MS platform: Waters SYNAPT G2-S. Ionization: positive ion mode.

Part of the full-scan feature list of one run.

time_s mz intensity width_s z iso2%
483 91.054 2.4e2 1 - -
483 220.176 2.6e2 3 - -
483 121.065 2.5e2 1 - -
484 205.160 2.8e2 4 - -
484 163.075 3.8e2 4 - -
484 203.085 2.4e2 1 - -
484 139.039 3.1e2 1 - -
484 505.106 2.5e2 1 - -
485 445.118 2.5e2 5 - -
485 355.070 4.3e2 2 - -
485 235.169 3.0e2 1 - -
487 122.060 4.4e2 2 - -
487 199.181 3.8e2 5 - -
487 117.070 3.3e2 2 - -
487 91.055 3.2e2 2 - -
487 136.075 2.5e2 2 - -
487 221.155 3.2e2 3 - -
487 429.088 3.0e2 2 - -
487 121.064 3.7e2 2 - -
487 187.126 3.3e2 4 - -
487 178.131 2.4e2 3 - -
487 280.095 2.7e2 1 - -
488 266.150 2.6e2 5 - -
488 199.179 4.0e2 1 - -
488 130.031 3.7e2 1 - -
488 161.132 2.6e2 1 - -
488 83.087 2.6e2 1 - -
488 122.060 3.4e2 2 - -
489 163.074 2.8e2 2 - -
489 235.169 3.7e2 1 - -
489 220.183 2.5e2 1 - -
489 105.034 3.8e2 1 - -
489 280.098 2.4e2 1 - -
489 169.089 2.9e2 1 - -
489 121.065 2.6e2 2 - -
490 220.178 3.0e2 1 - -
490 119.086 2.7e2 1 - -
490 123.044 2.9e2 1 - -
490 133.065 2.9e2 2 - -
491 159.117 3.8e2 1 - -
491 179.064 3.4e2 2 - -
491 355.072 3.0e2 2 - -
491 445.119 2.9e2 1 1 -
491 91.055 2.5e2 2 - -
491 356.068 2.5e2 1 - -
491 355.067 3.8e2 4 - -
491 429.088 2.6e2 2 - -
491 105.070 2.6e2 1 - -
491 504.104 2.5e2 1 - -
492 119.085 4.4e2 1 - -
492 199.180 3.9e2 1 - -
492 95.085 2.6e2 1 - -
492 220.180 3.5e2 1 - -
493 180.111 3.1e2 1 - -
493 119.087 2.6e2 2 - -
493 221.154 2.6e2 1 - -
493 179.062 2.4e2 1 - -
493 355.073 4.1e2 1 - -
494 187.126 3.4e2 3 - -
494 105.033 3.8e2 3 - -
494 220.112 2.6e2 2 - -
494 430.087 2.4e2 1 - -
494 203.086 2.6e2 3 - -
495 235.169 2.7e2 1 - -
495 159.116 3.4e2 1 - -
495 136.076 3.1e2 1 - -
495 169.100 2.5e2 1 - -
495 122.061 3.6e2 1 - -
495 179.063 3.4e2 1 - -
495 178.132 3.0e2 1 - -
495 131.085 2.7e2 1 - -
497 79.054 2.8e2 1 - -
497 105.034 3.4e2 6 - -
497 163.076 2.7e2 1 - -
498 199.183 2.8e2 4 - -
498 221.151 2.5e2 3 - -
498 282.054 2.4e2 3 - -
498 133.065 2.4e2 3 - -
499 122.060 4.3e2 3 - -
499 161.133 2.7e2 2 - -
500 105.070 2.7e2 3 - -
500 205.158 3.3e2 1 - -
501 122.060 3.4e2 2 - -
501 178.131 2.6e2 4 - -
501 180.111 2.6e2 1 - -
501 203.145 3.1e2 1 - -
501 179.062 2.6e2 1 - -
502 174.128 3.0e2 1 - -
502 220.179 2.7e2 2 - -
502 205.158 3.4e2 1 - -
502 119.086 4.2e2 1 - -
502 186.185 2.7e2 1 - -
502 145.103 3.1e2 1 - -
503 159.117 3.3e2 1 - -
503 279.090 3.4e2 1 - -
503 163.076 3.1e2 3 - -
503 130.032 2.8e2 2 - -
503 445.116 2.5e2 2 - -
503 123.044 2.4e2 1 - -
503 221.153 3.1e2 1 - -
504 235.167 3.5e2 1 - -
504 199.179 2.7e2 1 - -
504 504.108 2.4e2 2 - -
504 220.112 2.9e2 1 1 -
504 178.134 2.7e2 1 - -
505 117.070 2.8e2 1 - -
505 122.060 2.4e2 1 - -
505 71.085 3.0e2 1 - -
505 121.066 2.4e2 1 - -
505 179.064 3.1e2 1 - -
505 429.087 3.1e2 2 - -
506 159.117 3.0e2 1 - -
506 161.132 2.8e2 1 - -
506 355.067 4.0e2 1 - -
506 163.076 4.3e2 2 - -
507 119.086 3.2e2 2 - -
507 519.140 2.7e2 1 - -
507 203.180 2.5e2 1 - -
507 355.073 3.9e2 1 - -
507 203.085 3.0e2 1 - -
507 220.179 2.9e2 1 - -
507 186.186 2.4e2 1 - -
507 91.055 2.9e2 1 - -
507 235.170 2.7e2 1 - -
508 123.044 3.5e2 1 - -
508 219.176 4.1e2 2 - -
508 136.076 3.8e2 1 - -
508 159.115 3.2e2 6 - -
508 105.070 2.5e2 1 - -
509 122.060 2.9e2 4 - -
509 130.031 2.4e2 2 - -
509 115.054 2.5e2 1 - -
509 280.098 2.8e2 1 - -
509 203.180 2.7e2 2 - -
509 519.140 2.6e2 2 - -
509 199.180 3.6e2 4 - -
510 133.101 2.6e2 1 - -
510 170.093 3.2e2 3 - -
512 109.066 2.9e2 2 - -
512 159.118 3.3e2 3 - -
512 178.132 2.6e2 2 - -
512 105.034 4.4e2 3 - -
512 163.076 2.9e2 4 - -
512 503.107 3.3e2 5 - -
512 283.046 3.2e2 1 - -
512 186.185 2.5e2 1 - -
512 180.110 2.5e2 3 - -
512 105.070 3.5e2 1 - -
513 117.070 3.0e2 3 - -
514 519.140 2.4e2 2 - -
514 429.088 3.0e2 1 1 -
514 280.093 2.5e2 1 - -
514 174.129 3.8e2 1 - -
515 133.065 3.2e2 2 - -
515 158.096 3.0e2 2 - -
515 235.169 2.8e2 3 - -
515 159.118 4.3e2 1 - -
515 169.086 2.4e2 1 - -
516 117.071 3.2e2 1 - -
516 220.111 2.6e2 1 - -
517 355.068 4.4e2 2 - -
517 235.170 3.4e2 2 - -
517 163.112 2.6e2 1 - -
517 130.032 2.6e2 1 - -
517 107.086 2.4e2 2 - -
518 199.181 2.6e2 1 - -
518 281.052 4.2e2 2 - -
518 280.096 3.1e2 1 - -
518 169.088 3.1e2 2 - -
519 179.065 4.3e2 1 - -
519 122.061 3.6e2 1 - -
519 429.087 3.6e2 2 1 27
519 121.065 3.1e2 1 - -
519 159.114 2.6e2 1 - -
520 199.181 3.3e2 1 - -
520 133.064 2.9e2 2 - -
520 105.069 2.4e2 1 - -
520 119.086 2.8e2 1 - -
520 91.054 2.6e2 1 - -
520 135.117 2.6e2 1 - -
521 169.089 3.4e2 1 - -
521 172.153 2.5e2 1 - -
521 136.022 3.6e2 1 - -
521 161.134 2.5e2 1 - -
521 159.117 2.9e2 1 - -
521 117.069 2.8e2 1 - -
522 235.170 2.8e2 2 - -
522 133.065 4.2e2 1 - -
522 205.159 3.0e2 1 - -
522 163.075 3.6e2 4 - -
523 178.131 2.5e2 3 - -
525 429.087 3.2e2 5 - -
525 445.121 3.1e2 2 - -
525 91.055 2.6e2 2 - -
525 199.181 3.3e2 3 - -
525 266.150 2.6e2 1 - -
526 179.065 2.9e2 2 - -
526 161.132 2.8e2 1 - -
526 163.076 3.4e2 2 - -
526 356.071 3.1e2 2 - -
